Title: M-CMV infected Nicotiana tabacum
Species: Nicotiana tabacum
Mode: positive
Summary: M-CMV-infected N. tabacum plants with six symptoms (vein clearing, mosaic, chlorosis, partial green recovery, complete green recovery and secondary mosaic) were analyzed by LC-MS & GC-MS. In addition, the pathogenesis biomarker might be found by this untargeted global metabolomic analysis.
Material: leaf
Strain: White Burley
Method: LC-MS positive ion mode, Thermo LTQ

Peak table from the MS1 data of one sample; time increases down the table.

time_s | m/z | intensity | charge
383 | 310.0 | 1.1e4 | -
384 | 84.0 | 3.9e4 | -
384 | 295.0 | 2.6e4 | -
384 | 205.1 | 5.9e4 | -
384 | 193.2 | 1.8e4 | -
385 | 195.2 | 6.2e4 | -
388 | 324.2 | 1.1e4 | -
388 | 213.0 | 1.9e4 | -
389 | 286.3 | 1.1e4 | -
391 | 162.2 | 1.8e4 | -
391 | 80.2 | 1.1e4 | -
392 | 209.2 | 1.2e4 | -
393 | 194.0 | 2.2e4 | -
394 | 303.4 | 1.6e4 | -
406 | 210.0 | 2.8e4 | -
407 | 390.6 | 1.2e4 | -
410 | 303.5 | 1.1e4 | -
417 | 162.1 | 1.4e4 | -
423 | 303.5 | 1.2e4 | -
441 | 303.5 | 1.2e4 | -
